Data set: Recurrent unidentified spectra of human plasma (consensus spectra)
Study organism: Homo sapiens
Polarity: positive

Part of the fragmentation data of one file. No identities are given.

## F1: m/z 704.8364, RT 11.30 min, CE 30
# strong (> 25 %)
86.096,99.054,102.054,110.071,117.065,120.080,127.049,145.060,256.092
# medium (5–25 %)
69.044,84.044,143.117,189.086,199.071,217.081,341.181,416.225,515.769

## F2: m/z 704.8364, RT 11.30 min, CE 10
# strong (> 25 %)
704.836,705.087

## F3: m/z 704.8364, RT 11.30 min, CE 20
# strong (> 25 %)
102.054,117.065,127.049,145.060,217.081,256.092,274.103,361.135,416.225,700.333,700.584,700.835,704.836
# medium (5–25 %)
99.054,199.070,343.124,515.769,701.086

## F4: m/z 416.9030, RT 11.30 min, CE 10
# strong (> 25 %)
416.903,417.237

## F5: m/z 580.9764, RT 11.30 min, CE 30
# strong (> 25 %)
86.095,101.070,120.079,336.658,372.177
# medium (5–25 %)
84.043,129.101,173.055,242.149,322.660,337.159,358.179,372.678,414.721,428.719,437.232,492.748,530.304

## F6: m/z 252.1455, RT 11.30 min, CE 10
# strong (> 25 %)
252.145
# weak (≤ 5 %)
251.201

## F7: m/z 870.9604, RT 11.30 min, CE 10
# strong (> 25 %)
870.960
# weak (≤ 5 %)
175.031

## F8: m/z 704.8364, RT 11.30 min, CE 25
# strong (> 25 %)
86.096,99.055,102.055,110.071,117.066,127.050,145.061,199.071,217.082,256.093,361.135,416.225
# medium (5–25 %)
69.045,84.044,120.081,274.103,341.182,343.125

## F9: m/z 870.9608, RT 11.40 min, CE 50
# strong (> 25 %)
84.078,110.069,120.078,129.100,225.096
# medium (5–25 %)
70.063,84.042,86.094,101.068,112.085,176.116,180.111,181.106,197.126,209.101,242.148,296.133,304.175

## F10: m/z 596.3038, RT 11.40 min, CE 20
# strong (> 25 %)
274.091,292.101,575.993,576.327
# medium (5–25 %)
167.032,186.074,197.043,204.085,256.080,275.094,576.661,576.995
# weak (≤ 5 %)
60.042,126.053,179.032,215.053,293.105,366.138

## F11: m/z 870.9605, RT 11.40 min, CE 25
# strong (> 25 %)
870.960
# medium (5–25 %)
129.099,175.031,813.446,813.948,862.450,862.949
# weak (≤ 5 %)
120.077,276.168,320.121,448.217,530.302,535.250,647.353,672.309,711.400,743.346,861.954

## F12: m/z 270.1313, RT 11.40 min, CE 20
# strong (> 25 %)
270.131
# weak (≤ 5 %)
123.041,134.012,135.003,140.068,181.083,189.007,217.002,219.018,237.028,247.013,252.121

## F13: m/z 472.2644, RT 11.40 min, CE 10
# strong (> 25 %)
472.264
# medium (5–25 %)
86.097,132.102,187.144,215.139,247.129,466.261
# weak (≤ 5 %)
133.105,188.148,216.143,248.132,428.901,429.235,456.931,466.930

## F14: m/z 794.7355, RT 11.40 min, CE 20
# strong (> 25 %)
643.685,644.019,697.703,698.037,698.371
# medium (5–25 %)
204.084,274.090,292.100,575.992,576.326,644.354,644.688,698.706,794.735
# weak (≤ 5 %)
186.073,275.093,366.137,699.040

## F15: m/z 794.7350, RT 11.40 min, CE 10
# strong (> 25 %)
697.703,698.037,794.735
# medium (5–25 %)
698.371,698.705
# weak (≤ 5 %)
274.089,292.100,643.685,644.018

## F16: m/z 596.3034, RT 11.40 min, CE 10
# strong (> 25 %)
274.090,292.101,575.992,576.326
# medium (5–25 %)
275.094,293.104,483.015,483.266,523.529,523.780,576.661,596.305
# weak (≤ 5 %)
204.084,256.080,454.155,483.516,524.030,576.996

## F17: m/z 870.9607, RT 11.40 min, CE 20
# strong (> 25 %)
870.960
# weak (≤ 5 %)
129.099,175.031,448.217,535.249,813.447,813.947,861.957,862.450,862.949

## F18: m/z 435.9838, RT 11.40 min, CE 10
# strong (> 25 %)
431.727,431.978,435.983
# medium (5–25 %)
86.095,404.878,424.482,424.732,427.470,427.722,431.481,432.228,432.479
# weak (≤ 5 %)
132.100,403.209,420.225,420.475,424.981,427.972

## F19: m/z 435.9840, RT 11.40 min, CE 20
# strong (> 25 %)
86.095
# medium (5–25 %)
84.043,87.054,87.098,101.069,132.100,175.033,319.837,328.834,351.856,372.177,407.456,407.706,407.957,416.261,428.719
# weak (≤ 5 %)
427.472,429.221

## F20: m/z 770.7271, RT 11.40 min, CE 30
# strong (> 25 %)
70.062,72.078,86.093,110.068,239.111,501.313,597.814,598.315
# medium (5–25 %)
175.031,195.085,211.116,371.154,421.203,430.208,502.316,673.312,725.406,765.057

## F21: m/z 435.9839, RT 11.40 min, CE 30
# strong (> 25 %)
86.095
# medium (5–25 %)
69.068,70.027,84.043,87.054,87.098,101.070,120.079,132.101,175.033,322.661,336.658,358.179,372.177,372.678,414.721,428.719
# weak (≤ 5 %)
242.149

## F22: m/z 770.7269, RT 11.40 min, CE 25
# strong (> 25 %)
110.070,239.112,597.814,764.723,765.057,765.391,770.727
# medium (5–25 %)
72.079,86.095,195.086,421.204,501.314,515.262,598.316,641.330,669.842,673.312,765.725

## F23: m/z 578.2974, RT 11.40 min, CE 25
# strong (> 25 %)
72.079,86.095,421.204
# medium (5–25 %)
60.043,169.096,173.127,201.122,337.159,386.694,398.879,421.706,421.885,430.210,430.711,477.746,501.314,535.277,574.245

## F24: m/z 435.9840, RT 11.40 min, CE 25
# strong (> 25 %)
86.095
# medium (5–25 %)
69.068,70.027,84.043,87.054,87.098,101.069,120.079,132.100,175.033,336.658,372.177,372.678,414.721,416.261,428.719,429.221
# weak (≤ 5 %)
351.857

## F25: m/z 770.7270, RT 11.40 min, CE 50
# strong (> 25 %)
70.062,72.078,86.093,110.068
# medium (5–25 %)
60.041,129.099,157.094,166.095,173.126,175.031,185.089,195.085,221.126,237.132,239.111,254.159,324.144,501.313

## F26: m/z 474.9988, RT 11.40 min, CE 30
# strong (> 25 %)
56.050,70.065,84.045,84.081,86.097,102.055,166.053,213.087
# medium (5–25 %)
74.024,75.027,110.072,115.087,129.102,149.027,183.149,187.072,277.085,417.162

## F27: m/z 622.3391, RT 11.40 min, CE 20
# strong (> 25 %)
86.094,132.100,622.339
# medium (5–25 %)
245.184,534.942,535.276,535.611,540.946,541.279,541.614,569.309,569.643,572.637,572.971,573.305,578.640,578.974,616.670

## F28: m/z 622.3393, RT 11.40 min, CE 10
# strong (> 25 %)
622.339
# weak (≤ 5 %)
86.094,132.100

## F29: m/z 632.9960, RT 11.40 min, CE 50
# strong (> 25 %)
70.065,74.024,84.045,84.081,86.097,102.055,110.072,129.102,166.054,183.150,213.087,267.109
# medium (5–25 %)
56.050,75.027,149.027,195.077,251.150,277.085

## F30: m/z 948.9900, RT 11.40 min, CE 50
# strong (> 25 %)
70.066,84.081,86.097,110.072,129.103,183.150,213.087,267.109
# medium (5–25 %)
74.024,84.045,101.071,102.055,166.054,239.114,249.099,251.151,362.183,380.193

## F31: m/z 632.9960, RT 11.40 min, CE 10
# strong (> 25 %)
632.996
# weak (≤ 5 %)
166.053,295.096,481.159,603.845,604.346,626.992,627.326,627.659,627.991,628.325

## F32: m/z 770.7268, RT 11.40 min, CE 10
# strong (> 25 %)
770.726,771.060
# weak (≤ 5 %)
769.898,770.403

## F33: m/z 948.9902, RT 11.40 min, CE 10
# strong (> 25 %)
948.990

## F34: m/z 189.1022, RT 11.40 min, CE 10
# strong (> 25 %)
189.102
# weak (≤ 5 %)
148.977,149.023,166.943,166.988,172.097

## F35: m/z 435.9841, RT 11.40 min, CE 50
# strong (> 25 %)
84.043,86.095,120.079
# medium (5–25 %)
69.068,70.027,70.064,84.079,87.054,88.038,101.070,110.070,112.086,129.101,175.033,197.127,225.097,296.135,322.660

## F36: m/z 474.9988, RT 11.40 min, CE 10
# strong (> 25 %)
474.999
# medium (5–25 %)
166.053,458.999,459.250,470.496,470.747,470.997
# weak (≤ 5 %)
102.055,277.085,295.096,459.500,465.994,466.244,466.494,471.247,471.496,472.945,473.280

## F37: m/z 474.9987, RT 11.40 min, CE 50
# strong (> 25 %)
56.050,70.065,84.045,84.081,86.097,102.055,110.072,129.102,213.087
# medium (5–25 %)
74.024,75.027,101.071,130.050,149.027,166.054,183.149,251.150,267.109

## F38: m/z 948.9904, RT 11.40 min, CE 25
# strong (> 25 %)
84.081,129.103,166.054,267.109,277.086,295.096,379.245,481.160,508.288,621.373,691.296,692.299,778.328,948.990
# medium (5–25 %)
110.072,627.298,916.991,917.492

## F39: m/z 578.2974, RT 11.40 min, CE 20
# strong (> 25 %)
72.078,86.094,386.693,421.204,421.705,430.209,477.746,574.045
# medium (5–25 %)
173.126,337.159,430.710,478.248,515.262,534.942,540.950,573.794,574.243,574.296

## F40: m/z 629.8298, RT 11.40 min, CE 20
# strong (> 25 %)
72.081,201.087,229.118,247.129
# medium (5–25 %)
86.097,102.055,118.087,129.102,201.124,230.122,300.155,318.166,358.161,457.228,506.769,571.291,571.792,629.830

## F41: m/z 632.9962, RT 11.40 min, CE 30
# strong (> 25 %)
166.053,277.086
# medium (5–25 %)
56.050,70.065,74.024,75.027,84.081,86.097,102.055,110.072,129.102,149.027,183.149,211.144,213.087,259.075,295.096,445.139

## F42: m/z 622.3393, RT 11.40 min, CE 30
# strong (> 25 %)
86.094,132.100
# medium (5–25 %)
129.100,173.127,245.184,488.255,534.942,535.276
# weak (≤ 5 %)
60.042,87.098,201.122,416.251,459.246,482.252,488.590,530.803,535.610,540.947

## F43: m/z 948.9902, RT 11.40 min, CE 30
# strong (> 25 %)
70.066,84.081,110.072,129.103,166.054,183.150,213.087,267.109,277.086,295.096,361.235,379.245,380.193,397.208,481.160,508.288,627.298,691.297

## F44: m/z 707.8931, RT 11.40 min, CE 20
# strong (> 25 %)
707.893
# weak (≤ 5 %)
187.144,215.139,247.129,376.171,584.832,585.334,600.827,601.328,630.345,642.345,642.847,651.350,657.344,698.887,699.389

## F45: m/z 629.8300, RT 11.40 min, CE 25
# strong (> 25 %)
72.081,86.097,201.087,229.118
# medium (5–25 %)
102.055,118.087,129.102,173.092,183.113,201.124,230.122,247.129,300.155,318.166,358.161,457.228,485.272,556.309

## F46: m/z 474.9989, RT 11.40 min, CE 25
# strong (> 25 %)
56.050,70.065,84.045,86.097,102.055,166.053
# medium (5–25 %)
74.024,75.027,84.081,115.087,129.102,149.027,187.072,213.087,277.085,314.153,417.161,435.250

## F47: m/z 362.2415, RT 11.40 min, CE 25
# strong (> 25 %)
362.241
# weak (≤ 5 %)
175.033,251.093,269.103,339.072,339.220

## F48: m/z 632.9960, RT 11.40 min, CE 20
# strong (> 25 %)
166.053,277.086,295.096
# medium (5–25 %)
481.160,560.330,603.846,604.347,611.663,611.997,626.992,627.327,627.660,632.996
# weak (≤ 5 %)
102.055,167.057,259.075,463.149,503.788

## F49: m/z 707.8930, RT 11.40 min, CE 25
# strong (> 25 %)
187.144,215.139,707.893
# medium (5–25 %)
129.103,132.102,247.129,584.832,600.827,601.328,642.346,642.847,657.344
# weak (≤ 5 %)
86.097,302.171,358.161,413.203,630.346,698.887

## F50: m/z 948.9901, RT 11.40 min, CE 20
# strong (> 25 %)
948.990
# medium (5–25 %)
277.085,295.096,379.245,481.160,508.288,621.372,691.296,778.329,866.468,916.990,917.492
# weak (≤ 5 %)
166.053,692.300,801.945,828.401,828.902,866.969

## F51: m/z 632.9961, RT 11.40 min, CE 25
# strong (> 25 %)
166.053,277.086
# medium (5–25 %)
74.024,75.027,102.055,129.102,213.087,259.075,295.096,445.139,481.160,603.846,604.347
# weak (≤ 5 %)
56.050,84.081,149.027,167.057,463.149

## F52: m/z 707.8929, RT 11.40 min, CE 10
# strong (> 25 %)
707.893

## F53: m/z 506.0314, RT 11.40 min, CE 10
# strong (> 25 %)
506.031,506.282
# weak (≤ 5 %)
506.494

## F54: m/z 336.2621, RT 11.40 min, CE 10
# strong (> 25 %)
336.262
# weak (≤ 5 %)
313.205,317.995

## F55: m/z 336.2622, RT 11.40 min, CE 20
# strong (> 25 %)
336.262
# weak (≤ 5 %)
149.023,295.195,313.204,317.995

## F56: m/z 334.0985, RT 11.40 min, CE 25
# strong (> 25 %)
334.098
# medium (5–25 %)
130.065,145.049,286.131
# weak (≤ 5 %)
60.081,85.028,86.096,131.068,135.003,149.023,174.058,175.034,221.092,232.928,250.938,264.931,287.135,292.927

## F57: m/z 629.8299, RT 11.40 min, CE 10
# strong (> 25 %)
629.830
# medium (5–25 %)
571.290
# weak (≤ 5 %)
229.118,247.129,318.166,457.228,571.792,572.293,620.825,621.326

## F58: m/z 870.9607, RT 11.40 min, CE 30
# strong (> 25 %)
120.077,129.098,870.960
# medium (5–25 %)
84.077,180.110,225.095,276.168,296.132,320.121,448.216,499.228,535.249,644.352,711.402,813.446,813.948,862.450,862.950

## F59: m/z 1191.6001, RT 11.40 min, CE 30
# strong (> 25 %)
126.050,129.097,138.050,144.060,186.071,204.082,242.145,257.156,299.167,370.204,498.300,593.374,611.384,612.387
# medium (5–25 %)
86.091,366.135,583.389,863.482

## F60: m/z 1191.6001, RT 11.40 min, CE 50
# strong (> 25 %)
70.060,84.075,86.091,129.097
# medium (5–25 %)
84.039,126.050,131.113,138.050,144.060,186.082,199.103,225.118,226.150,227.098,242.145,255.140,298.135,299.167

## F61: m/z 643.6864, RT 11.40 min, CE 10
# strong (> 25 %)
643.686,644.020

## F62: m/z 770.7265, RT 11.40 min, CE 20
# strong (> 25 %)
770.726
# medium (5–25 %)
239.111,764.723,765.057,765.392
# weak (≤ 5 %)
110.068,138.063,175.032,386.181,501.313,515.261,517.221,597.814,669.840,731.043,731.375,765.725,766.056

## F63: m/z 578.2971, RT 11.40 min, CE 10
# strong (> 25 %)
578.296
# medium (5–25 %)
386.693,477.746,478.247,486.751,487.253,572.637,572.971,573.794,574.044,574.295
# weak (≤ 5 %)
86.094,430.209,478.747,513.601,513.935,515.262,573.305

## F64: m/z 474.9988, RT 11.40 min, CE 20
# strong (> 25 %)
56.050,102.055,166.053,277.085
# medium (5–25 %)
70.065,74.024,75.026,84.045,86.097,187.071,213.087,295.096,311.189,435.250,454.746,458.999,459.250,463.948

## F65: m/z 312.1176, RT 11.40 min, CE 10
# strong (> 25 %)
312.117
# weak (≤ 5 %)
248.900

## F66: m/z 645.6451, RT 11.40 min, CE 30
# strong (> 25 %)
84.081,129.102
# medium (5–25 %)
86.097,101.108,110.072,130.106,166.054,197.165,224.176,225.160,242.186,251.150
# weak (≤ 5 %)
56.050,85.084,267.109,277.086,379.246,380.193

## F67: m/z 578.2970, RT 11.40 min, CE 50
# strong (> 25 %)
70.063,72.079,86.094,110.069,173.127
# medium (5–25 %)
55.052,60.042,84.079,129.100,157.095,166.096,175.033,185.090,195.086,201.122,239.113,324.145,501.314

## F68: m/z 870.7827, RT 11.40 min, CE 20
# strong (> 25 %)
129.102,870.782
# medium (5–25 %)
175.034,226.119,244.129,355.161,373.172,478.250
# weak (≤ 5 %)
130.106,231.098,350.155,531.829,585.252,775.349,831.430,864.780,865.118,865.446

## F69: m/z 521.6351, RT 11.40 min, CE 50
# strong (> 25 %)
70.065,84.045,84.081,86.097,110.072,129.103
# medium (5–25 %)
83.061,101.071,102.055,229.155,239.151,240.134,251.150,264.269,265.272,267.109,380.193
# weak (≤ 5 %)
128.082

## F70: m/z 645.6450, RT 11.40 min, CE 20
# strong (> 25 %)
129.103,645.644
# medium (5–25 %)
84.081,242.186,639.972,640.304
# weak (≤ 5 %)
166.053,178.230,379.245,565.252,624.311,624.645,639.642,640.639,640.971

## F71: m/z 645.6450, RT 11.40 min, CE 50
# strong (> 25 %)
84.081,110.071,129.102
# medium (5–25 %)
56.050,70.065,84.045,86.097,102.055,239.114,251.150,267.109
# weak (≤ 5 %)
83.061,85.084,166.061,197.165,213.087,234.124,362.183

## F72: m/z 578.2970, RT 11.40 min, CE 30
# strong (> 25 %)
72.079,86.094
# medium (5–25 %)
60.042,70.063,110.070,169.096,173.127,185.091,201.122,239.112,386.694,398.878,421.204,421.706,421.886,430.210,501.314,574.244

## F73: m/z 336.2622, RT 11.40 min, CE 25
# strong (> 25 %)
336.262
# weak (≤ 5 %)
80.948,81.070,95.085,109.101,149.023,317.996

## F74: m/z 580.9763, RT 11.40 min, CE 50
# strong (> 25 %)
84.043,84.079,86.095,110.070,120.079,129.101,225.097
# medium (5–25 %)
70.027,70.064,101.070,145.059,176.117,177.101,180.112,197.127,209.102,242.149,296.134
